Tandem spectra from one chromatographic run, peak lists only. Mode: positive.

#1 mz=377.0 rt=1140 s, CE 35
(309.0;1.000), (308.0;0.295), (243.1;0.091)

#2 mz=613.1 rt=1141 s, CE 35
(451.2;0.040), (450.2;0.038), (448.1;0.038), (410.0;1.000), (400.3;0.045), (399.3;0.031)

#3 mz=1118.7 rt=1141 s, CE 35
(1103.2;0.301), (1076.7;0.085), (1061.7;1.000), (969.8;0.876), (956.6;0.264), (926.0;0.892), (731.9;0.308), (716.8;0.091)
(616.1;0.220)

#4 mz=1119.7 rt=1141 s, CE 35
(957.1;0.270), (938.8;0.308), (532.1;0.132), (531.3;1.000), (523.3;0.297)

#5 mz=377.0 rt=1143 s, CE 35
(309.1;1.000), (308.0;0.347), (243.1;0.120)

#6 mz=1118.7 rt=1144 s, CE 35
(1066.8;1.000), (1056.4;0.505), (889.6;0.396), (792.2;0.460), (551.5;0.136), (425.2;0.123)

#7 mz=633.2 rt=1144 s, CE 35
(471.0;1.000), (453.0;0.052), (309.1;0.420), (308.3;0.081), (291.1;0.206)

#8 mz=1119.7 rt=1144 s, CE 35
(1075.4;1.000), (1074.2;0.962), (988.4;0.539), (580.5;0.820)

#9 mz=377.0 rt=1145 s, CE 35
(308.9;1.000), (308.0;0.286), (243.1;0.080)

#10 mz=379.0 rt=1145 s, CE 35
(311.0;1.000), (310.0;0.302)

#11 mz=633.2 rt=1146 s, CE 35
(471.0;1.000), (453.0;0.092), (309.0;0.377), (308.4;0.084), (291.1;0.188)

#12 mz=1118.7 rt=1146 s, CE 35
(1078.8;0.892), (540.2;1.000), (532.0;0.914)

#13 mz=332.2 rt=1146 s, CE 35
(315.2;0.507), (314.2;0.230), (301.1;0.198), (284.2;0.030), (259.1;0.059), (258.1;1.000), (240.2;0.039), (189.2;0.423)
(172.1;0.497), (171.5;0.042), (158.1;0.109), (144.1;0.303)

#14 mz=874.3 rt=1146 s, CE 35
(857.8;0.174), (856.0;0.532), (852.6;0.379), (842.3;0.400), (824.6;0.202), (819.9;0.116), (813.4;0.226), (807.9;0.157)
(799.8;0.167), (798.7;1.000), (776.3;0.174), (772.4;0.128), (754.6;0.153), (748.5;0.186), (743.8;0.640), (725.2;0.183)
(720.1;0.121), (701.2;0.167), (696.2;0.198), (684.1;0.326), (637.1;0.154), (631.8;0.361), (586.3;0.186), (545.5;0.333)
(528.6;0.131), (504.5;0.254), (426.7;0.403), (367.1;0.249)

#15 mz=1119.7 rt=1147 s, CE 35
(1061.9;0.234), (948.8;0.371), (923.7;0.693), (863.4;0.215), (835.0;1.000), (675.7;0.534), (436.5;0.414)

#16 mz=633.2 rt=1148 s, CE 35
(471.0;1.000), (452.9;0.065), (308.9;0.462), (291.1;0.143)

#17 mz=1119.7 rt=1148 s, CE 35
(1101.7;0.374), (1088.7;0.865), (972.2;0.384), (890.6;1.000), (880.7;1.000), (786.9;0.486), (780.3;0.214), (491.4;0.467)

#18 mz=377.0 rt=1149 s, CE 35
(309.0;1.000), (307.9;0.337)

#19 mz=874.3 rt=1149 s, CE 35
(857.1;0.145), (856.3;0.141), (830.3;0.202), (800.7;1.000), (798.4;0.336), (787.3;0.186), (786.6;0.103), (776.2;0.206)
(761.5;0.191), (749.8;0.375), (744.4;0.230), (743.4;0.096), (737.1;0.274), (732.8;0.342), (721.7;0.123), (690.7;0.212)
(662.4;0.235), (633.1;0.246), (616.5;0.334), (609.5;0.143), (566.6;0.142), (477.9;0.150), (429.5;0.113), (399.2;0.191)
(396.2;0.112), (352.3;0.105), (308.0;0.109), (268.2;0.106)

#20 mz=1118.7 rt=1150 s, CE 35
(1070.1;1.000), (1019.9;0.218), (1003.6;0.471), (872.5;0.155), (682.6;0.333), (679.3;0.357), (488.0;0.165)

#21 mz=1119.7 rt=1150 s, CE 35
(1091.6;0.273), (1062.1;0.613), (1006.9;0.939), (1005.6;1.000), (991.5;0.474), (615.0;0.304), (471.6;0.355)

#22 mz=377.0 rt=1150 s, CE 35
(309.0;1.000), (308.1;0.377)

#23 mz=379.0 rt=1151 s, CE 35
(311.0;1.000), (310.1;0.434)

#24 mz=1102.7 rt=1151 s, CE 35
(1084.6;0.276), (1083.6;0.165), (1044.3;0.172), (1043.3;0.094), (971.5;0.035), (970.6;0.048), (893.3;0.046), (892.4;0.093)
(891.4;0.071), (875.3;0.044), (666.3;0.521), (665.2;1.000), (648.3;0.156), (647.3;0.281), (608.4;0.052), (607.3;0.080)
(598.4;0.044), (514.2;0.042), (504.2;0.043), (486.3;0.160), (485.3;0.231), (391.3;0.035), (339.3;0.054)

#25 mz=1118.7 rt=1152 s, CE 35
(1101.5;1.000), (1100.7;0.695), (1091.5;0.521), (906.2;0.707)

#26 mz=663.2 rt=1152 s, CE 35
(501.1;0.628), (500.4;0.125), (339.0;1.000), (321.1;0.292)

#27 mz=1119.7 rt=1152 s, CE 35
(1087.2;1.000), (994.3;0.344), (943.3;0.780), (901.4;0.361), (854.5;0.528), (825.8;0.188), (745.5;0.245)

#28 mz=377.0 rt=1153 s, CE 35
(309.0;1.000), (308.0;0.322)

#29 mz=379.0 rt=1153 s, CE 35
(311.0;1.000), (310.0;0.331)

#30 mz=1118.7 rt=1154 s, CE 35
(1083.4;0.220), (950.0;0.106), (909.4;1.000), (750.3;0.138), (666.4;0.287)

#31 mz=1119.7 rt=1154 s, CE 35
(1075.8;0.457), (1061.7;1.000), (949.8;0.189), (939.0;0.466), (837.4;0.349), (643.3;0.465)

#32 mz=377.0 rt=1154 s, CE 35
(309.0;1.000), (308.2;0.409)

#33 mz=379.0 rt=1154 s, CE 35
(311.0;1.000), (310.0;0.365)

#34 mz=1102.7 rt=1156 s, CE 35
(1084.7;0.300), (1083.8;0.155), (1044.4;0.153), (1043.4;0.072), (989.5;0.042), (971.4;0.052), (893.3;0.036), (892.4;0.146)
(891.3;0.048), (834.4;0.047), (666.3;0.633), (665.3;1.000), (648.3;0.231), (647.2;0.270), (608.4;0.083), (607.2;0.081)
(598.4;0.054), (504.3;0.048), (487.4;0.072), (486.4;0.147), (485.3;0.198), (357.2;0.032), (339.2;0.104)

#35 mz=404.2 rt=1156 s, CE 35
(395.9;0.618), (390.2;0.183), (389.2;0.409), (388.4;0.185), (387.1;0.098), (386.0;1.000), (377.0;0.347), (372.0;0.174)
(363.1;0.096), (361.0;0.710), (331.1;0.116), (277.4;0.311), (274.0;0.082), (247.1;0.086), (217.5;0.361), (207.4;0.086)
(194.2;0.420)

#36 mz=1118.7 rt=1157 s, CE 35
(1058.3;1.000), (895.3;0.459), (894.4;0.292), (775.3;0.411), (665.0;0.224), (432.0;0.702)

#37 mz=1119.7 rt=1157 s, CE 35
(1101.4;1.000), (929.7;0.974), (761.7;0.692), (758.6;0.388)

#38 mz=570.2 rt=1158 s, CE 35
(561.5;0.111), (558.1;0.034), (548.3;0.059), (541.5;1.000), (539.7;0.040), (492.0;0.053), (483.1;0.055), (408.3;0.050)

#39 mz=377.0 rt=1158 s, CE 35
(309.0;1.000), (308.0;0.322)

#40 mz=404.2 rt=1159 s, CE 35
(394.9;0.288), (386.3;1.000), (372.2;0.195), (362.9;0.416), (359.1;0.091), (317.1;0.223), (313.9;0.434), (271.9;0.156)
(252.0;0.164), (225.1;0.366), (207.2;0.124)

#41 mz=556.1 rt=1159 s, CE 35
(410.0;1.000), (162.1;0.033)

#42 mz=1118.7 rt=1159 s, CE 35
(1075.3;0.431), (1057.0;1.000), (970.4;0.223), (946.2;0.693), (825.2;0.113), (808.6;0.226)

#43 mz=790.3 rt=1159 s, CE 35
(781.7;0.423), (777.0;1.000), (773.0;0.498), (769.6;0.565), (763.1;0.323), (745.5;0.380), (741.1;0.986), (737.0;0.606)
(717.7;0.165), (659.3;0.583), (610.1;0.538), (578.5;0.176), (521.1;0.779), (510.2;0.253), (499.9;0.605), (465.1;0.385)
(441.5;0.449), (439.9;0.462), (429.5;0.204), (317.3;0.403), (270.3;0.272)

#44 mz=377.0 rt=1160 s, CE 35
(309.0;1.000), (308.0;0.295)

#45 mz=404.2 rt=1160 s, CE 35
(389.5;0.173), (388.2;0.186), (385.8;0.531), (376.4;0.485), (374.1;0.201), (369.2;0.160), (368.0;0.378), (363.0;0.139)
(348.2;0.231), (346.9;0.068), (346.0;0.073), (345.1;0.170), (336.9;0.073), (317.3;0.471), (315.5;0.130), (306.9;0.078)
(283.5;0.417), (243.0;0.042), (241.9;0.078), (225.0;1.000), (202.9;0.094), (129.3;0.109)

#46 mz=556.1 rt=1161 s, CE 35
(410.1;1.000), (162.1;0.039)

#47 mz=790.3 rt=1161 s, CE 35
(773.5;0.127), (771.8;1.000), (762.7;0.251), (743.8;0.319), (726.4;0.111), (712.5;0.175), (705.1;0.156), (692.1;0.087)
(685.2;0.102), (678.8;0.054), (652.1;0.080), (647.0;0.380), (643.0;0.063), (634.7;0.152), (610.1;0.239), (604.2;0.055)
(591.6;0.153), (559.8;0.144), (546.9;0.074), (534.8;0.093), (487.4;0.071), (430.3;0.095), (416.2;0.080), (413.2;0.083)
(403.0;0.041), (353.3;0.196), (287.4;0.032)

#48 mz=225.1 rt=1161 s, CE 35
(207.1;1.000)

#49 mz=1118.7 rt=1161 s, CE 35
(1100.5;0.345), (1056.1;0.521), (621.1;1.000)

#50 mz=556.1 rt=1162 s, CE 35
(410.0;1.000)

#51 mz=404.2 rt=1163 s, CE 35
(396.4;0.328), (387.3;0.343), (386.1;0.659), (385.2;0.143), (373.2;0.233), (372.0;0.150), (358.0;0.212), (350.0;0.201)
(348.1;0.129), (346.4;0.210), (314.0;0.210), (311.2;0.321), (302.1;0.600), (298.3;0.289), (294.1;0.218), (290.9;0.181)
(274.0;0.076), (247.2;0.240), (230.9;0.194), (225.1;1.000), (195.4;0.340), (182.2;0.233), (163.2;0.173), (154.4;0.211)

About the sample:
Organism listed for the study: Brassica oleracea var. capitata
Acquired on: LTQ-FT (Thermo Fisher Scientific)
Run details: treatment: 6t compost; organism: Brassica oleracea var. capitata; tissue: leaf
Study: Effect of compost for cabbage metabolites
Repository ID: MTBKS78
